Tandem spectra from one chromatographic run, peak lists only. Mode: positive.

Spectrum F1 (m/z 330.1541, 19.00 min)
m_z = [186.1386,312.2104,311.3048,207.1683,270.3249,145.0840,258.1881,313.2274,272.1020,130.1067,255.3198,259.1416,238.2110,295.3702,256.2969,240.2625,303.2791]
int = [100,39,28,27,21,20,18,15,8,8,7,7,6,6,5,4,4]

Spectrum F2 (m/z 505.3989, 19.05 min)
m_z = [505.3940,496.8389,488.2868,487.4944,497.5508,447.0449,486.8665,446.2539,459.3694,375.4530,385.3909,471.3654,489.0351,419.3083,372.0966,426.1585,115.0278,390.1587,208.1187,437.8833,227.2658,329.2648]
int = [100,47,34,23,19,16,11,10,8,8,7,6,5,5,5,4,4,4,3,3,3,3]

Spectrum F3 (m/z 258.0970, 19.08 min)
m_z = [240.2953,198.2371,241.1396,226.2549,199.2547,132.1018,109.1111,95.1015,223.1126,56.9993,168.1291,118.1085,239.2702,202.1499,90.0943,152.0038,181.0869,216.8425]
int = [100,44,34,23,22,19,17,17,9,8,8,7,7,7,6,4,4,4]

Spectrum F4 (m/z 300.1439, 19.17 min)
m_z = [282.3025,283.2213,238.0940,258.2133,242.1484,226.2742,264.0817,271.0960,256.1157,77.0874,195.0547,270.2444,241.0281,255.0322,257.0794,272.2270,180.2255]
int = [100,59,21,20,14,12,12,11,11,11,8,8,7,7,6,6,6]

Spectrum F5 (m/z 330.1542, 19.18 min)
m_z = [330.1579,186.0188,268.2442,270.2008,145.1771,312.2224,207.2408,311.2808,313.3196,258.1521,256.2708,271.9120,137.1730,255.2677,254.3162,215.1570,187.0474,134.1456,197.1882,245.2304,272.9464,183.0640]
int = [100,30,14,11,10,9,9,5,5,4,3,2,2,2,2,1,1,1,1,1,1,1]

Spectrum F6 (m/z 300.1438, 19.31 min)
m_z = [283.2306,282.1526,240.0679,265.2768,188.0952,186.2213,244.2029,256.2802,203.1678,224.2044,253.2921,127.1634,241.2147,254.0855,258.1803,168.1050,202.1025]
int = [100,30,28,15,15,12,11,9,9,8,8,8,6,5,5,4,4]

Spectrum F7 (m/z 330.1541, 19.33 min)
m_z = [186.0128,268.2638,312.2366,311.2713,270.1738,145.0962,313.2209,207.0797,272.2249,215.2473,256.3130,294.0014,130.1454,258.2245,269.1956,213.1754,271.2617,295.2024,238.2334,175.0645,187.1664,237.2517]
int = [100,40,36,36,35,29,23,22,19,13,12,12,10,8,8,7,7,7,6,5,5,5]

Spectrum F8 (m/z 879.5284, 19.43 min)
m_z = [579.3813,613.2690,669.3316,369.1827,557.2071,391.2245,313.1201,181.0261]
int = [100,51,30,23,23,17,14,7]

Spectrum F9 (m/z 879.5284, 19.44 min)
m_z = [579.3154,669.2633,823.3875,613.2054]
int = [100,26,25,9]

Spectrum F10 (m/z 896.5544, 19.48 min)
m_z = [879.5797,878.7308,768.5831,780.5928,838.6365,840.5582,837.6295]
int = [100,13,10,8,6,5,4]

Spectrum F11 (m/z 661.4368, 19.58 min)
m_z = [605.3752,549.3125,661.4382,493.2503]
int = [100,83,48,24]

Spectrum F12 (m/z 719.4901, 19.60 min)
m_z = [184.0472,701.7155,185.0859,661.4843,601.4101,702.6202,700.5490]
int = [100,9,8,6,5,5,4]

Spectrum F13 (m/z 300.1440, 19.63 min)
m_z = [283.2306,239.9476,282.1839,168.1594,241.1693,199.0308,242.1961,265.2789,190.1940,120.1298,256.2562,231.1775,175.2094,215.0930,265.9702,103.1255,242.9494,116.1252]
int = [100,59,50,38,30,25,25,14,13,10,9,8,8,8,8,7,7,7]

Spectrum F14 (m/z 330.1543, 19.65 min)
m_z = [330.1550,186.0579,145.1043,258.0974]
int = [100,22,13,2]

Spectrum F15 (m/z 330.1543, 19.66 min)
m_z = [186.0727,268.2686,270.2292,312.2178,145.0961,311.2319,258.1194,272.2138,207.0069,237.2584,293.8969,313.2579,274.1908,255.2677,229.2032,238.1875,73.0814,270.9845,256.3165,227.1613,187.0727,131.1195]
int = [100,61,56,51,42,38,36,31,27,21,21,18,13,13,13,9,9,8,8,7,7,6]

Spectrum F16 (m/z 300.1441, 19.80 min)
m_z = [282.1621,283.0465,168.0039,241.1701,248.9993,240.0480,258.1520,193.1452,170.0770,256.2737,100.1204,121.0942,242.2475,158.0240]
int = [100,98,37,33,30,17,15,12,9,9,8,5,5,4]

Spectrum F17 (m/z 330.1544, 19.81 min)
m_z = [186.0363,312.2044,270.2142,311.2551,268.2884,145.0896,258.1200,313.2578,207.1384,238.1921,269.2206,272.1674,293.9666,272.9066,230.1368,186.9629,81.0133,148.0653,300.1611]
int = [100,57,49,42,39,31,23,20,15,11,10,10,6,6,5,5,5,5,5]

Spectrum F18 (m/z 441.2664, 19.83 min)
m_z = [359.1447,423.3653,315.1917,409.4127,381.2845,424.2271,432.6555,380.4651,385.2099,360.2725,185.2299,383.2257,357.1374,405.0811,422.4104,233.1740,309.2589,384.4217,399.2958,400.1344,396.9077,256.2707]
int = [100,36,27,25,21,16,12,12,11,11,10,7,7,6,6,6,6,5,5,5,5,5]

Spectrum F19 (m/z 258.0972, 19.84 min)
m_z = [241.2899,240.1883,199.0257,201.1171,216.9465,200.0132,198.1518,213.1107,226.2165,183.2052,230.2260,190.1052,168.0237,185.2337,161.1088,183.9760,103.0866,148.0172,229.1743,97.0891,227.8324,239.2099]
int = [100,80,58,43,34,31,30,27,18,17,15,14,13,11,11,10,10,10,9,9,9,9]

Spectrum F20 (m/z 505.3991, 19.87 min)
m_z = [497.0631,505.4056,487.3311,445.1131,488.3902,446.3405,463.4276,461.2358,447.4791,385.2390,356.3715,367.3576,441.1652,470.0807,355.0751,469.3918,468.0802,176.0613,191.1212,253.0489,281.1153,431.3042]
int = [100,83,53,33,31,21,12,12,11,10,10,8,8,7,7,7,7,7,7,6,6,6]

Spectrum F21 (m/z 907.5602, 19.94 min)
m_z = [607.3535,851.4321,669.2634,613.2148]
int = [100,25,24,9]

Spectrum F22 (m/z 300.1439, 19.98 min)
m_z = [283.1921,282.1956,259.1355,102.1275,106.0003,240.1011,244.1544,167.1707,256.1932,141.0412,179.1590,204.9619,211.2014,241.0046]
int = [100,43,23,23,20,19,13,7,6,6,5,5,4,4]

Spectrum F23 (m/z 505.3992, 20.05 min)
m_z = [497.1552,487.3827,488.4410,496.3121,469.2553,447.2411,445.8004,393.2432,243.2139,455.4833,445.1927,463.2069,297.1387,105.0862,384.4422,470.4094,277.8394,311.3563,461.3241,388.1943,285.0034,486.3625]
int = [100,84,79,32,22,15,14,13,12,11,11,11,10,9,9,9,9,8,8,8,7,7]

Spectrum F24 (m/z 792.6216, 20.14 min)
m_z = [264.2684,478.3292,184.0733,252.2685,282.2790,614.6222]
int = [100,13,11,10,10,5]

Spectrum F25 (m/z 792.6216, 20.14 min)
m_z = [612.5911,264.2722,630.6292,478.3264,614.6074,774.6205,734.5660,651.5098,756.6444]
int = [100,46,37,23,12,11,9,6,5]

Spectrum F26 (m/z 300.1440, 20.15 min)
m_z = [300.1409,283.2561,239.9489,282.1091,232.2537,281.2422,254.1627,259.1854,188.1300,257.2313,241.9455,93.1068,244.3041,167.9659,230.2849,164.0243]
int = [100,26,14,5,5,4,4,4,3,3,3,3,2,2,2,1]

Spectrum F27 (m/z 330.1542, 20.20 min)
m_z = [186.0910,270.2904,312.1975,268.2489,207.0702,255.2495,313.2813,311.1660,238.2760,258.0237,237.1563,269.2789,217.1502,272.1506,274.1939,262.9207,256.2207,273.1027,73.0821,187.1194]
int = [100,49,34,31,23,21,19,16,16,16,12,10,6,6,5,5,5,4,4,4]

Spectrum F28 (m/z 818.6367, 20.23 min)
m_z = [760.5239,504.4095,478.2951,758.5765,782.6370,783.7125]
int = [100,23,10,8,7,4]

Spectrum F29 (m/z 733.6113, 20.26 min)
m_z = [184.0733,185.0769,186.0776]
int = [100,24,10]

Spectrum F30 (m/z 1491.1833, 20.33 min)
m_z = [943.5455,760.5282,731.5381,774.5453]
int = [100,72,51,8]

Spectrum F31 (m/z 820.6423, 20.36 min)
m_z = [762.6000,782.5671,504.3815,184.1283,783.6114,761.5790,478.3353,505.3083,803.6492,802.3697,651.6901,640.6219,803.0408,506.3905,784.6815,637.6546,658.8663]
int = [100,93,46,38,36,35,14,13,11,10,9,8,6,5,4,4,4]

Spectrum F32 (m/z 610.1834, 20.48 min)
m_z = [283.2631,355.0700,221.0843,281.0511,311.2942,255.2319,400.9849,415.0370,299.0616,266.9989,149.0448]
int = [100,63,16,11,7,7,6,6,5,4,4]

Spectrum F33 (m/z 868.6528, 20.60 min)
m_z = [526.3289,625.5156,146.9816,506.3593,749.5082,808.5840,603.5334,627.5233,751.5167,504.3450,810.5855,649.5137,626.5157,724.4885,584.2637,783.5821,683.9063,467.2553,713.3690,513.2765]
int = [100,64,60,38,35,26,20,18,15,14,9,7,6,5,5,5,4,4,4,4]

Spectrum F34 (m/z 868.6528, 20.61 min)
m_z = [810.5698,808.5564,526.2942,832.5674,783.5945,506.3212,809.5326,833.5499,584.2343]
int = [100,94,47,17,14,13,13,11,5]

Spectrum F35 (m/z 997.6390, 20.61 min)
m_z = [639.4375,401.2085,339.2888,245.0936,640.4408,309.2783]
int = [100,20,18,9,7,4]

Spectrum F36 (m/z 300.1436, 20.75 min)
m_z = [283.2589,240.2722,282.1440,188.1373,232.2957,256.1940,271.1526,268.7048,163.0575,265.1103,199.2040,245.1751,111.1164]
int = [100,27,25,14,13,10,9,8,8,7,7,6,4]

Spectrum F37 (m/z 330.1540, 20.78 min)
m_z = [186.0198,311.2260,270.2858,312.3107,268.2879,207.1714,258.1503,313.2639,269.2471,255.9932,255.2348,272.1710,131.1064,238.2946,288.0872,294.2589,213.1958,295.3256,201.2484,185.2285,271.2466,197.1977]
int = [100,51,48,44,44,35,28,26,14,12,12,10,10,9,8,7,6,5,5,5,5,5]

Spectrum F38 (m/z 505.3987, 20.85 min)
m_z = [505.4025,447.1630,487.4723,496.7773,445.4608,488.3078,495.8980,497.4954,386.8660,494.1126,225.1368,477.4506,486.7598,475.2526,267.1355,469.4575,447.8640,431.1226,459.7188,405.3127,416.8285,373.4194]
int = [100,68,55,46,25,24,22,19,10,8,8,8,8,7,7,7,7,6,6,6,6,6]

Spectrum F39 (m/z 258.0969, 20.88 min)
m_z = [241.2234,240.2608,199.8757,197.8408,183.1529,198.9209,214.2639,146.1007,168.0151,101.9705,212.1933,195.2044,243.2800,147.1727,187.0939,239.2745,155.1024,106.0368,186.1255,216.9433,109.0558,129.1158]
int = [100,81,44,30,29,26,21,20,18,15,15,14,14,14,11,10,9,9,8,8,7,7]

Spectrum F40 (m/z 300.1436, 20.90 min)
m_z = [283.2332,282.1964,210.2145,240.1305,167.9843,224.2415,260.9752,258.1844,204.1776,155.0229,264.0087]
int = [100,24,14,9,9,8,8,7,6,5,4]

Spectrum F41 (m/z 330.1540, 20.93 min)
m_z = [330.1576,186.1334,270.2150,312.2895,207.1125,145.0821,311.2741,258.1515,313.1695,272.1169,270.8370,269.1949,254.1812,157.0769,294.3636,287.8723,238.1621,215.1993,273.2202,97.0951,163.1929,262.2516]
int = [100,26,20,17,12,10,10,8,5,4,3,3,2,2,2,2,2,2,2,2,2,2]

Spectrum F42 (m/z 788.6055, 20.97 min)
m_z = [184.0734,185.0770,186.0777]
int = [100,23,9]

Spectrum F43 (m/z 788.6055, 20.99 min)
m_z = [183.9953,185.0364,186.0722,771.5540,729.4514,730.5179,770.6023,506.2948]
int = [100,28,10,8,6,6,5,5]

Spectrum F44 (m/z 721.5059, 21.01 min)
m_z = [663.5599,703.6188,704.5382,685.5613,184.0381,661.3618,464.3259,465.3184,697.9529,185.0221,597.6251,603.4204,596.4542,595.4016,605.2795,658.5499,575.4824,371.1120,630.7764,637.0614,598.4434,632.6735]
int = [100,97,84,83,70,53,53,38,37,34,33,32,32,32,30,30,29,26,26,25,24,24]

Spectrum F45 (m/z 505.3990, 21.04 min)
m_z = [497.0756,487.3866,488.2985,447.2214,446.4707,389.0454,252.9550,470.2236,495.9761,477.4964,485.8953,471.4204,449.3785,467.9673,469.4535,361.3492,466.8718,489.1368,392.6982,320.2444,403.7648,315.2253]
int = [100,79,69,35,24,18,15,15,14,13,12,11,9,9,9,9,8,8,8,7,7,7]

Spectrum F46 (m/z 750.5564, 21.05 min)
m_z = [184.0732,185.0767]
int = [100,16]

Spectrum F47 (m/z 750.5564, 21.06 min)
m_z = [184.0436,663.5252,185.1135,626.5798,692.4791,691.7443,715.6030,364.3249,732.9422,625.5681,186.0742,707.3769]
int = [100,28,25,13,10,9,8,7,6,6,5,5]

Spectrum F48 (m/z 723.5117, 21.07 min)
m_z = [664.4401,663.5153,705.5757,706.4254,599.4727,608.4994,704.6862,665.5398]
int = [100,45,18,17,9,6,6,4]

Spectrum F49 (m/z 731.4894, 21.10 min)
m_z = [551.3281,607.3907,495.2649,184.0732,731.4972,663.4524]
int = [100,67,61,53,39,14]

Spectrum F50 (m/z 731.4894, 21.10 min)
m_z = [663.4614]
int = [100]

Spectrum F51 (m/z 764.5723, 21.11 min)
m_z = [102.1275]
int = [100]

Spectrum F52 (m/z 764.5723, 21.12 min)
m_z = [746.4894,747.5204,663.3580,184.1161,748.4780,378.3167,707.0486,734.6103,728.5999,465.5223,404.4655,387.3506,745.4567,607.5657,500.4445,721.6207,460.2672,704.7137,703.9224,733.4940,749.2991,708.3942]
int = [100,94,64,56,33,29,25,23,21,19,17,17,15,15,13,12,12,11,11,10,10,10]

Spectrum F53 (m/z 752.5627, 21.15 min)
m_z = [611.5052,364.3704,734.5438,692.5388,735.6277,390.2441,389.2839,733.6343,694.6483]
int = [100,14,8,7,6,6,6,5,4]

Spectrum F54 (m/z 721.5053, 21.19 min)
m_z = [184.0842,663.1292,186.1485,704.5148,373.2242,185.0961,685.5961,645.7649,563.7709,529.8854,703.1724,713.1848]
int = [100,39,13,12,10,9,8,7,7,5,5,5]

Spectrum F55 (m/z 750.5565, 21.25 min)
m_z = [691.5646,483.4767,692.5599,732.4529,184.1073,733.6502,484.5584,690.2481,449.2951,625.5092,609.5806,715.6882,663.4429,712.4525,450.4217,626.5738,364.3743,722.0563,493.5252,652.2544,651.5483,618.5850]
int = [100,45,36,30,25,25,20,16,16,14,12,11,10,10,9,9,7,6,6,6,6,5]

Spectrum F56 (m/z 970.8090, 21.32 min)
m_z = [670.6624,614.2748,670.3398,558.2122,482.5062,370.1886,369.1825,314.1260,671.6677,669.6559,615.2800,671.3395]
int = [100,46,28,17,12,10,10,8,7,6,6,5]

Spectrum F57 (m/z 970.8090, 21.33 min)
m_z = [670.6571,670.0122,914.7640,614.3317,913.9452]
int = [100,38,22,9,6]

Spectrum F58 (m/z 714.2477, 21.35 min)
m_z = [237.0403,311.0484,371.0457,445.0576,355.0327,207.0223,385.0282,459.0974]
int = [100,14,13,7,7,6,6,5]

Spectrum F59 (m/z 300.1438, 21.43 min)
m_z = [282.2541,283.2052,240.0714,264.2161,291.1761,188.0852,245.0810]
int = [100,67,13,7,5,5,5]

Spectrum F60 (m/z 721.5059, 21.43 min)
m_z = [184.0172,185.0027,704.4703,703.4641]
int = [100,8,4,4]

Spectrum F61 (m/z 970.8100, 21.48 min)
m_z = [670.6629,614.2751,670.3401,558.2128,669.6572,482.5065,370.1890,369.1827,314.1263,182.0324,615.2808]
int = [100,47,29,21,16,13,12,11,9,5,4]

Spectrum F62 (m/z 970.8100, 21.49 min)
m_z = [670.6212,914.7339,669.8892,614.2178,671.3073]
int = [100,24,24,8,4]

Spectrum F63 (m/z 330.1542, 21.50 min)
m_z = [330.1555,186.0581,145.1045,258.0978]
int = [100,24,14,2]

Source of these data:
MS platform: LTQ Velos ETD
Sample: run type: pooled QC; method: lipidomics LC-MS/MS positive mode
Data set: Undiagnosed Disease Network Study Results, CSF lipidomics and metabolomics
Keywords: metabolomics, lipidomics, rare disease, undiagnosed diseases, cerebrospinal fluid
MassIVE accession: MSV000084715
